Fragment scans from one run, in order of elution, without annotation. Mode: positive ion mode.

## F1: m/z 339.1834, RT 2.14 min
81.0350 = 15
105.0388 = 14
109.0696 = 22
131.0561 = 12
133.0736 = 19
135.0503 = 12
145.0755 = 12
157.0783 = 15
159.0934 = 14
161.0699 = 13
175.0903 = 12
179.0826 = 17
337.1729 = 15
339.1841 = 100

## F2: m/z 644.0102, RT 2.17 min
323.1849 = 7
325.2036 = 100
326.2056 = 32
327.2197 = 44
328.2219 = 13
329.2265 = 4
339.1827 = 35
340.1869 = 13
341.1979 = 76
342.2025 = 13
343.1793 = 7
343.2141 = 19
345.2309 = 10
644.0120 = 4

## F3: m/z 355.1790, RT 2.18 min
105.0368 = 14
119.0573 = 23
129.0460 = 13
131.0583 = 11
145.0761 = 21
147.0916 = 12
157.0749 = 16
170.0872 = 11
175.0928 = 12
199.1298 = 11
211.1292 = 14
353.1656 = 16
353.2013 = 15
355.1791 = 100

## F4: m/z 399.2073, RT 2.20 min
95.0173 = 4
119.0557 = 5
133.9406 = 3
137.0683 = 3
149.0704 = 4
151.0521 = 3
175.0871 = 4
301.1619 = 3
339.1788 = 9
341.1967 = 10
355.1804 = 6
356.1790 = 4
397.1922 = 4
399.2067 = 100

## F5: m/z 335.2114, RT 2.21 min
105.0389 = 72
107.0546 = 54
119.0562 = 70
131.0581 = 66
133.0739 = 87
145.0753 = 100
147.0555 = 53
149.0722 = 48
157.0768 = 77
159.0930 = 81
171.0938 = 49
173.0747 = 55
173.1102 = 53
175.0891 = 56

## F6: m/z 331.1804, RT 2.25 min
105.0384 = 69
119.0560 = 70
121.0726 = 60
131.0587 = 75
133.0735 = 99
135.0523 = 60
145.0757 = 100
147.0558 = 92
149.0708 = 74
157.0770 = 87
159.0928 = 98
161.0735 = 72
183.0960 = 78
197.1126 = 62

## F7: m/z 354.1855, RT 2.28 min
93.0370 = 99
97.0342 = 75
105.0396 = 100
109.0343 = 64
133.0753 = 67
161.0768 = 74
163.0525 = 66
165.0660 = 82
173.1102 = 67
175.0518 = 72
175.0902 = 80
191.0861 = 77
227.1236 = 75
227.1625 = 83

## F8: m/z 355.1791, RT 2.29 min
107.0537 = 12
131.0583 = 6
135.0549 = 7
147.0910 = 8
148.0600 = 6
149.0701 = 6
151.0911 = 6
159.0920 = 7
169.0790 = 6
185.0257 = 6
195.1017 = 6
223.1380 = 5
353.2040 = 7
355.1789 = 100

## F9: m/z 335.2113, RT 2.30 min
93.0369 = 63
105.0395 = 88
107.0543 = 70
119.0567 = 96
131.0585 = 60
133.0739 = 100
143.0590 = 77
145.0755 = 94
157.0775 = 95
159.0926 = 62
171.0945 = 86
173.1107 = 60
175.0901 = 74
183.0957 = 60

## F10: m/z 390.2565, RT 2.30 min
105.0390 = 65
119.0543 = 69
121.0727 = 57
143.0587 = 80
145.0752 = 100
149.0713 = 58
159.0915 = 58
161.0739 = 65
187.0902 = 66
188.0211 = 60
201.0720 = 57
345.1608 = 63
371.1760 = 94
388.2096 = 55

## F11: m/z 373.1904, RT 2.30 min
91.0219 = 4
107.0548 = 4
143.0581 = 3
145.0731 = 3
147.0916 = 4
157.0726 = 4
163.1129 = 5
177.0695 = 3
179.0830 = 3
191.0834 = 3
316.2174 = 5
355.1834 = 5
371.1736 = 73
373.1905 = 100

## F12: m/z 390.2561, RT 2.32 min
93.0374 = 69
157.0771 = 46
159.0572 = 46
159.0908 = 55
161.0743 = 45
163.0522 = 45
175.0892 = 48
177.0691 = 53
191.0864 = 55
275.1126 = 64
343.1790 = 60
371.1716 = 80
373.1889 = 52
388.1742 = 100

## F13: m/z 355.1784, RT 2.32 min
109.0367 = 9
121.0365 = 9
121.0733 = 8
131.0590 = 8
133.0722 = 7
143.0585 = 10
151.0842 = 7
159.0948 = 12
175.0872 = 7
191.0897 = 8
297.1382 = 8
353.1629 = 9
353.1995 = 8
355.1784 = 100

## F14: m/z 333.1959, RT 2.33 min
105.0387 = 77
107.0550 = 74
119.0569 = 100
131.0581 = 68
133.0746 = 69
143.0588 = 50
145.0755 = 74
147.0552 = 58
147.0920 = 68
157.0773 = 100
159.0926 = 64
169.0774 = 81
171.0945 = 68
183.0939 = 49

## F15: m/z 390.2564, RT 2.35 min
105.0393 = 62
109.0333 = 44
119.0564 = 58
121.0712 = 42
149.0709 = 65
159.0929 = 56
163.0557 = 45
175.0907 = 55
177.0693 = 100
185.1119 = 42
213.1073 = 44
371.1729 = 53
388.1826 = 72
390.2538 = 43

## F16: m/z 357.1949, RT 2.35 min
93.0375 = 6
105.0401 = 14
133.0732 = 9
143.0571 = 7
145.0774 = 9
169.0785 = 6
171.0959 = 8
187.0966 = 6
191.0965 = 7
195.0967 = 6
197.1107 = 8
355.1786 = 38
355.2124 = 17
357.1929 = 100

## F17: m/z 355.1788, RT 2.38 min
79.0187 = 11
107.0541 = 7
119.0548 = 8
133.0748 = 17
145.0795 = 14
158.0802 = 7
161.0733 = 13
162.9814 = 6
181.0656 = 9
189.0303 = 7
189.1066 = 8
198.0830 = 7
299.1183 = 7
355.1774 = 100

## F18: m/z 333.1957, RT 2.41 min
105.0388 = 65
107.0544 = 66
119.0558 = 78
121.0729 = 57
131.0575 = 67
133.0738 = 81
143.0601 = 58
145.0758 = 100
147.0550 = 69
157.0759 = 86
159.0921 = 59
161.0737 = 74
165.0683 = 57
171.0943 = 74

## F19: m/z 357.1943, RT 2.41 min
105.0399 = 16
119.0574 = 14
121.0724 = 12
147.0902 = 8
149.0698 = 10
150.0387 = 7
159.0944 = 11
171.0574 = 8
171.0939 = 6
183.0937 = 8
229.1401 = 8
339.1870 = 8
355.1780 = 39
357.1947 = 100

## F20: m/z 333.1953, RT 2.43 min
105.0389 = 71
119.0566 = 100
131.0574 = 59
133.0744 = 87
143.0604 = 94
145.0765 = 75
147.0548 = 58
149.0708 = 57
157.0768 = 100
159.0926 = 77
169.0791 = 61
171.0956 = 78
175.0889 = 58
183.0953 = 66

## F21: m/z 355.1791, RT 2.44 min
91.0204 = 12
95.0530 = 11
105.0387 = 11
107.0539 = 10
119.0554 = 17
121.0735 = 9
131.0563 = 14
133.0739 = 12
145.0738 = 11
157.0755 = 20
173.1093 = 10
339.1849 = 15
353.1621 = 9
355.1782 = 100

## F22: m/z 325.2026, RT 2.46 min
105.0385 = 13
107.0517 = 7
121.0726 = 7
145.0767 = 6
147.0542 = 9
151.0930 = 6
152.1215 = 10
160.8763 = 5
170.1315 = 5
181.0749 = 5
212.1584 = 7
250.2011 = 7
323.1877 = 18
325.2024 = 100

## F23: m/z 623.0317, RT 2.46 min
289.9320 = 5
331.9431 = 8
351.9507 = 6
393.9634 = 16
413.9712 = 10
415.9652 = 12
455.9821 = 15
457.9767 = 5
475.9899 = 17
477.9854 = 34
540.0034 = 78
541.0065 = 10
558.0152 = 27
623.0302 = 100

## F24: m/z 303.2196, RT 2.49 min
93.0364 = 60
95.0526 = 43
105.0388 = 60
107.0547 = 100
119.0564 = 80
121.0727 = 64
133.0740 = 74
135.0530 = 64
135.0905 = 56
145.0757 = 73
147.0909 = 63
157.0775 = 41
159.0927 = 64
173.1097 = 46

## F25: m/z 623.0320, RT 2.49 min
289.9304 = 5
331.9428 = 7
351.9505 = 6
393.9639 = 15
413.9684 = 10
415.9659 = 10
455.9816 = 14
457.9802 = 5
475.9897 = 15
477.9850 = 28
540.0034 = 79
541.0056 = 10
558.0161 = 23
623.0316 = 100

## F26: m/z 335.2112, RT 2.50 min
105.0397 = 65
107.0546 = 63
119.0567 = 86
133.0741 = 94
143.0596 = 64
145.0757 = 77
147.0912 = 61
149.0712 = 59
157.0764 = 63
159.0921 = 100
161.0722 = 60
171.0938 = 87
175.0905 = 64
183.0959 = 61

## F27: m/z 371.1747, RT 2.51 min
119.0554 = 8
121.0709 = 6
143.0586 = 5
149.0701 = 7
233.0992 = 9
245.0990 = 11
325.1302 = 69
326.1324 = 5
339.1453 = 9
341.1608 = 14
355.1805 = 8
356.2485 = 14
369.1608 = 8
371.1751 = 100

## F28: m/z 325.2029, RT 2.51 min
105.0380 = 6
121.0357 = 7
121.0722 = 9
123.0534 = 9
147.0584 = 9
149.0715 = 10
157.0757 = 6
159.0968 = 6
164.9958 = 6
185.1112 = 9
211.1245 = 8
212.1586 = 10
268.2112 = 6
325.2021 = 100

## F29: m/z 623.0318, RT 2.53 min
269.9220 = 4
325.2034 = 4
331.9420 = 8
393.9631 = 15
413.9705 = 8
415.9660 = 10
455.9828 = 15
457.9797 = 4
475.9879 = 15
477.9856 = 26
540.0043 = 75
541.0083 = 9
558.0157 = 26
623.0324 = 100

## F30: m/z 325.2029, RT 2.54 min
93.0345 = 4
105.0388 = 4
109.0729 = 4
121.0709 = 5
138.9810 = 4
145.0735 = 5
147.0902 = 4
152.1190 = 5
159.0896 = 4
161.0695 = 4
226.9272 = 4
242.8913 = 4
323.1864 = 19
325.2018 = 100

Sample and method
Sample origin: Sarcophyton glaucum
MS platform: maXis
This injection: extract: dichloromethane-methanol (1:1); setting: marine, 5-30 m depth; material: soft coral, dried; method: C18 reverse phase, ESI positive, maXis
Data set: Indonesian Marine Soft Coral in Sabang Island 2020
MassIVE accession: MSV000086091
